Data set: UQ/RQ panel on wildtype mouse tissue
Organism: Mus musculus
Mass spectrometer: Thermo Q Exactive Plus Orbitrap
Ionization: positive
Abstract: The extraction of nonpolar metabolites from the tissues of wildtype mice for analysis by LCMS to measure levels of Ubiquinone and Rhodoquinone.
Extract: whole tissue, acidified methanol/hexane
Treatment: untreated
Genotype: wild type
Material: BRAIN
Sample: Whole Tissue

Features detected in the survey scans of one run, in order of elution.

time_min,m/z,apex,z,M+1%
0.05,839.557,1.6e4,-,-
0.06,839.545,1.7e4,-,-
0.10,601.526,1.7e4,-,-
0.11,802.698,1.5e4,-,-
0.11,785.597,1.5e4,-,-
0.13,907.614,1.5e4,-,-
0.13,774.605,1.6e4,-,-
0.15,907.601,1.5e4,-,-
0.21,774.607,1.7e4,-,-
0.21,839.546,1.5e4,-,-
0.21,601.526,1.7e4,-,-
0.24,768.566,2.4e4,-,-
0.30,907.615,1.5e4,-,-
0.32,774.607,1.5e4,-,-
0.35,839.546,1.5e4,-,-
0.37,833.241,1.4e4,-,-
0.44,748.598,1.6e4,-,-
0.45,764.607,1.7e4,-,-
0.45,748.608,1.8e4,-,-
0.46,907.610,2.0e4,-,-
0.47,709.513,1.7e4,-,-
0.47,833.439,1.6e4,-,-
0.47,890.589,1.5e4,-,-
0.47,766.546,3.7e4,1,47
0.47,745.594,3.1e4,-,-
0.47,770.607,1.9e4,1,40
0.47,692.521,1.8e4,1,56
0.47,752.525,1.8e4,-,-
0.47,672.525,1.8e4,1,39
0.47,688.521,1.7e4,-,-
0.47,768.568,4.8e4,1,48
0.47,634.455,3.4e4,1,43
0.47,802.695,3.2e4,1,28
0.47,644.499,2.1e4,1,55
0.47,776.569,1.7e4,-,-
0.47,616.466,1.7e4,-,-
0.47,642.513,1.6e4,1,49
0.47,716.551,1.6e4,1,45
0.47,614.484,1.6e4,1,44
0.47,665.463,1.6e4,-,-
0.47,780.560,1.5e4,1,52
0.47,862.637,1.4e4,-,-
0.48,928.777,5.8e4,1,69
0.48,818.601,4.9e4,1,58
0.48,838.563,4.7e4,-,-
0.48,783.574,4.3e4,-,-
0.48,620.441,4.0e4,1,31
0.48,678.480,3.2e4,1,38
0.48,902.755,2.8e4,1,57
0.48,722.499,2.7e4,-,-
0.48,954.793,2.6e4,-,-
0.48,795.610,2.5e4,-,-
0.48,764.629,2.5e4,1,26
0.48,773.078,2.3e4,-,-
0.48,900.741,2.2e4,1,51
0.48,839.543,2.1e4,-,-
0.48,912.571,2.0e4,1,55
0.48,732.555,2.0e4,-,-
0.48,757.559,1.8e4,-,-
0.48,600.474,1.5e4,-,-
0.48,774.606,3.0e4,-,-
0.48,652.413,2.7e4,-,-
0.48,630.196,2.1e4,-,-
0.48,696.439,1.7e4,-,-
0.48,772.602,1.7e4,-,-
0.48,608.386,3.4e4,1,35
0.48,756.554,4.3e4,-,-
0.48,832.585,2.9e4,-,-
0.48,856.584,1.6e4,-,-
0.49,601.528,1.6e4,-,-
0.50,929.773,2.1e4,-,-
0.53,768.574,1.9e4,-,-
0.54,756.554,4.8e4,1,41
0.54,824.550,1.5e4,-,-
0.55,664.119,1.9e4,1,34
0.55,627.203,1.5e4,1,46
0.60,835.634,1.5e4,-,-
0.63,620.442,1.8e4,1,41
0.64,774.604,1.6e4,-,-
0.64,838.539,3.5e4,-,-
0.64,708.501,2.2e4,-,-
0.64,745.591,1.6e4,-,-
0.64,768.568,2.2e4,-,-
0.64,747.609,1.7e4,-,-
0.64,929.777,1.4e4,-,-
0.65,634.454,1.7e4,1,50
0.65,807.576,2.4e4,-,-
0.65,638.330,1.9e4,1,39
0.65,802.692,1.5e4,-,-
0.66,603.293,2.4e4,1,33
0.66,645.304,1.6e4,-,-
0.67,736.579,4.2e4,1,19
0.67,616.465,3.1e4,1,48
0.67,907.606,1.6e4,-,-
0.67,601.528,1.4e4,-,-
0.67,651.536,5.1e4,-,-
0.67,791.560,3.1e4,-,-
0.67,815.565,1.8e4,-,-
0.68,610.175,2.5e4,-,-
0.69,634.457,1.7e4,-,-
0.69,616.183,4.0e4,1,35
0.69,674.507,1.8e4,1,43
0.69,618.190,1.5e4,1,36
0.70,679.344,3.3e4,1,33
0.70,626.218,2.3e4,1,47
0.70,625.205,1.5e4,-,-
0.70,610.262,3.9e4,-,-
0.70,648.200,3.7e4,1,37
0.70,838.560,2.6e4,-,-
0.70,701.322,2.0e4,1,35
0.70,621.213,1.6e4,-,-
0.70,632.228,3.6e4,1,42
0.70,624.200,2.4e4,1,60
0.70,766.549,2.1e4,1,56
0.70,756.553,5.7e4,1,36
0.70,784.598,4.0e4,1,43
0.70,628.215,2.2e4,-,-
0.70,638.255,2.0e4,1,40
0.71,911.562,3.3e4,-,-
0.71,832.581,2.8e4,1,43
0.71,608.226,1.8e4,1,33
0.71,933.546,1.5e4,-,-
0.71,909.545,5.6e4,1,51
0.71,732.551,1.7e4,1,48
0.72,623.317,1.6e4,-,-
0.72,601.337,3.6e4,1,27
0.72,928.583,2.9e4,-,-
0.73,858.561,1.4e4,-,-
0.74,907.612,1.7e4,-,-
0.74,798.540,5.8e4,-,-
0.74,926.525,3.3e4,1,70
0.74,848.558,2.7e4,-,-
0.75,925.519,5.9e4,-,-
0.75,799.543,2.8e4,-,-
0.75,833.242,1.5e4,-,-
0.75,853.658,2.0e4,1,45
0.75,929.586,1.8e4,-,-
0.75,949.517,1.7e4,-,-
0.75,850.490,2.7e4,-,-
0.76,851.656,2.4e4,1,58
0.76,849.563,1.5e4,-,-
0.76,773.531,2.4e4,-,-
0.76,701.411,1.7e4,-,-
0.77,830.548,2.4e4,-,-
0.77,850.519,2.1e4,-,-
0.77,624.207,1.6e4,-,-
0.77,720.587,2.1e4,-,-
0.77,608.236,1.4e4,-,-
0.77,833.439,4.6e4,1,42
0.77,800.538,1.7e4,-,-
0.77,772.521,5.4e4,-,-
0.77,826.568,3.8e4,1,43
0.77,602.208,3.5e4,1,35
0.77,832.577,1.8e4,-,-
0.77,606.299,1.5e4,1,60
0.78,618.188,2.2e4,1,44
0.78,872.559,1.6e4,-,-
0.78,981.596,3.2e4,1,53
0.79,634.454,1.7e4,-,-
0.81,620.216,1.6e4,1,45
0.81,614.276,1.5e4,1,31
0.85,840.565,3.6e4,1,51
0.86,912.563,1.5e4,-,-
0.86,604.536,1.9e4,-,-
0.88,839.554,1.8e4,-,-
0.88,838.539,3.7e4,-,-
0.88,791.581,2.8e4,-,-
0.88,688.584,2.3e4,-,-
0.88,855.568,1.7e4,1,69
0.88,768.249,1.4e4,-,-
0.89,604.537,1.9e4,-,-
0.89,619.519,1.5e4,1,40
0.89,824.603,1.5e4,1,61
0.89,912.571,1.7e4,-,-
0.89,601.337,2.7e4,-,-
0.89,601.529,1.5e4,-,-
0.90,929.584,1.5e4,-,-
0.91,646.554,1.8e4,-,-
0.91,912.574,1.5e4,-,-
0.96,608.265,2.1e4,1,42
0.97,776.574,2.3e4,1,50
0.98,815.566,1.6e4,-,-
1.00,732.549,3.4e4,1,40
1.02,722.503,1.7e4,-,-
1.02,907.611,1.5e4,-,-
1.02,688.520,4.6e4,-,-
1.02,785.597,1.8e4,-,-
1.03,689.523,1.9e4,-,-
1.03,766.548,2.2e4,-,-
1.05,912.564,1.6e4,-,-
1.05,784.600,3.3e4,-,-
1.05,802.694,1.8e4,-,-
1.06,678.481,1.9e4,-,-
1.07,784.578,2.7e4,-,-
1.07,774.603,1.5e4,-,-
1.08,840.564,2.1e4,-,-
1.08,634.457,2.0e4,-,-
1.08,610.185,2.7e4,-,-
1.09,600.468,4.9e4,-,-
1.10,815.564,1.9e4,-,-
1.10,601.476,1.8e4,-,-
1.12,747.612,2.0e4,-,-
1.15,784.578,3.0e4,-,-
1.17,658.512,4.3e4,1,38
1.17,784.598,3.1e4,-,-
1.17,703.544,1.6e4,-,-
1.18,702.537,3.4e4,-,-
1.20,768.566,2.2e4,-,-
1.20,774.605,1.6e4,-,-
1.21,615.489,2.0e4,-,-
1.24,604.536,1.8e4,-,-
1.24,912.569,1.6e4,-,-
1.25,929.773,1.6e4,1,37
1.26,614.486,5.3e4,-,-
1.26,601.526,1.6e4,-,-
1.27,907.614,1.8e4,-,-
1.27,774.602,1.7e4,-,-
1.29,618.391,5.8e4,1,42
1.29,784.600,3.4e4,-,-
1.29,804.603,1.9e4,1,50
1.32,839.547,1.6e4,-,-
1.33,907.609,1.7e4,-,-
1.34,708.503,2.3e4,-,-
1.35,745.591,1.5e4,-,-
1.36,680.483,1.4e4,-,-
1.37,716.553,3.8e4,1,43
1.38,815.565,1.8e4,-,-
1.38,802.693,1.7e4,-,-
1.38,784.599,3.2e4,-,-
1.40,802.690,1.5e4,-,-
1.42,673.533,1.9e4,-,-
1.43,672.528,4.4e4,-,-
1.46,912.570,1.5e4,-,-
1.48,912.569,1.6e4,-,-
1.48,833.241,1.5e4,-,-
1.50,819.610,1.6e4,-,-
1.50,784.578,2.9e4,-,-
1.51,818.606,3.0e4,-,-
1.51,784.601,3.5e4,-,-
1.51,839.542,1.5e4,-,-
1.52,601.521,1.6e4,-,-
1.55,774.602,2.9e4,-,-
1.55,907.617,1.6e4,-,-
1.57,766.548,2.0e4,-,-
1.59,601.524,1.5e4,-,-
1.61,815.565,1.8e4,-,-
1.61,769.565,1.5e4,-,-
1.61,708.503,2.4e4,-,-
1.61,758.688,1.6e4,-,-
1.62,730.570,2.7e4,1,49
1.62,758.018,2.3e4,1,34
1.63,802.298,2.5e4,1,54
1.63,614.182,4.6e4,1,39
1.64,659.211,1.6e4,-,-
1.66,758.350,2.3e4,-,-
1.67,687.546,1.4e4,-,-
1.68,601.520,1.5e4,-,-
1.68,686.542,3.0e4,-,-
1.70,910.548,2.0e4,-,-
1.70,766.549,2.1e4,-,-
1.71,802.693,1.8e4,-,-
1.71,815.565,1.7e4,-,-
1.72,912.574,1.6e4,-,-
1.74,912.567,1.8e4,-,-
1.74,766.543,1.8e4,-,-
1.75,642.517,4.1e4,1,34
1.76,809.598,1.5e4,-,-
1.78,784.578,2.9e4,-,-
1.79,766.547,1.9e4,-,-
1.79,815.565,1.6e4,-,-
1.80,833.241,1.4e4,1,75
1.81,774.596,1.5e4,-,-
1.82,809.584,1.4e4,-,-
1.83,601.520,1.5e4,1,59
1.88,766.549,2.2e4,-,-
1.89,993.988,1.8e4,-,-
1.91,994.492,2.0e4,-,-
1.92,815.566,1.5e4,-,-
1.94,766.548,2.2e4,-,-
1.94,890.584,1.5e4,-,-
1.94,601.522,1.5e4,-,-
2.02,774.604,1.6e4,-,-
2.05,815.566,1.7e4,-,-
2.05,912.569,1.6e4,-,-
2.09,784.601,3.2e4,-,-
2.11,680.483,1.6e4,-,-
2.12,809.591,2.3e4,-,-
2.13,912.565,1.5e4,-,-
2.14,766.553,1.7e4,-,-
2.19,784.581,2.4e4,-,-
2.19,601.527,1.5e4,-,-
2.20,910.551,1.6e4,-,-
2.23,722.504,1.6e4,-,-
2.24,910.549,1.7e4,-,-
2.27,907.613,1.8e4,-,-
2.31,774.601,1.8e4,-,-
2.32,766.548,2.1e4,-,-
2.34,601.526,1.6e4,-,-
2.36,840.562,2.0e4,-,-
2.37,833.243,1.7e4,-,-
2.42,785.595,1.6e4,-,-
2.50,784.601,3.0e4,-,-
2.54,906.606,4.1e4,-,-
2.54,912.569,1.6e4,-,-
2.58,890.586,1.6e4,-,-
2.59,832.235,1.4e4,-,-
2.60,680.484,1.6e4,-,-
2.68,802.694,1.7e4,-,-
2.69,929.778,1.7e4,-,-
2.69,774.598,1.7e4,-,-
2.70,784.580,2.6e4,-,-
2.70,601.528,1.4e4,-,-
2.73,745.591,1.5e4,-,-
2.78,766.548,2.2e4,-,-
2.79,748.602,1.4e4,-,-
2.81,747.617,1.7e4,-,-
2.88,815.566,1.7e4,-,-
2.92,601.527,1.4e4,-,-
2.92,721.593,1.4e4,-,-
3.15,910.551,1.5e4,-,-
3.20,721.593,1.5e4,-,-
3.33,815.566,1.5e4,-,-
3.51,724.575,3.4e4,1,45
3.53,736.597,2.3e4,-,-
3.63,838.564,2.5e4,-,-
3.66,834.242,1.5e4,-,-
3.69,784.580,2.5e4,-,-
3.70,682.566,2.2e4,1,49
3.72,872.639,1.7e4,1,56
3.75,833.242,1.5e4,-,-
3.80,601.528,1.6e4,-,-
3.86,889.578,3.2e4,-,-
3.86,630.553,2.9e4,-,-
3.87,736.472,5.0e4,1,61
3.89,767.553,2.6e4,-,-
3.89,907.620,1.8e4,-,-
3.90,736.484,4.5e4,1,68
3.91,832.584,3.9e4,1,46
3.91,856.592,2.0e4,-,-
3.92,605.548,3.1e4,-,-
3.92,743.587,1.8e4,-,-
3.92,601.517,1.5e4,-,-
3.93,828.558,1.6e4,-,-
3.95,604.537,2.0e4,-,-
3.95,685.395,1.8e4,-,-
3.95,912.579,1.5e4,-,-
3.96,709.587,2.3e4,-,-
3.96,892.664,2.2e4,-,-
3.96,901.747,1.8e4,-,-
3.97,791.559,5.4e4,-,-
3.97,652.543,2.9e4,-,-
3.97,938.450,2.7e4,-,-
3.97,800.616,2.4e4,-,-
3.97,907.601,1.6e4,-,-
3.98,837.857,4.5e4,-,-
3.98,837.789,4.2e4,-,-
3.98,712.490,3.8e4,1,41
3.98,837.193,2.6e4,-,-
3.98,824.634,2.3e4,-,-
3.98,731.569,2.0e4,-,-
3.98,724.563,1.8e4,-,-
3.98,771.510,1.5e4,-,-
3.99,874.478,4.6e4,1,59
3.99,752.512,3.8e4,-,-
3.99,621.482,2.4e4,-,-
3.99,604.394,1.7e4,-,-
3.99,798.551,1.6e4,-,-
4.00,890.662,4.4e4,-,-
4.00,623.506,3.3e4,-,-
4.00,903.769,3.2e4,-,-
4.00,624.509,2.3e4,-,-
4.00,862.648,2.2e4,-,-
4.00,778.569,1.7e4,-,-
4.00,622.496,1.7e4,-,-
4.00,625.517,1.7e4,-,-
4.01,769.568,5.7e4,-,-
4.01,900.559,2.1e4,1,69
4.01,659.503,1.8e4,-,-
4.01,760.217,1.6e4,-,-
4.01,883.523,1.5e4,-,-
4.02,709.482,2.7e4,-,-
4.02,775.609,2.5e4,-,-
4.02,842.555,2.0e4,-,-
4.02,617.462,2.0e4,-,-
4.02,887.762,1.8e4,-,-
4.02,753.520,1.7e4,-,-
4.03,780.552,4.4e4,1,48
4.03,900.752,3.3e4,-,-
4.03,818.466,2.5e4,-,-
4.03,864.645,1.7e4,-,-
4.03,777.572,1.5e4,-,-
4.04,834.482,5.1e4,1,66
4.04,891.672,2.7e4,-,-
4.04,863.624,1.6e4,-,-
4.05,776.585,2.9e4,-,-
4.05,690.514,2.3e4,-,-
4.05,729.416,1.9e4,-,-
4.06,679.486,4.8e4,-,-
4.06,744.874,2.3e4,-,-
4.07,780.567,5.1e4,-,-
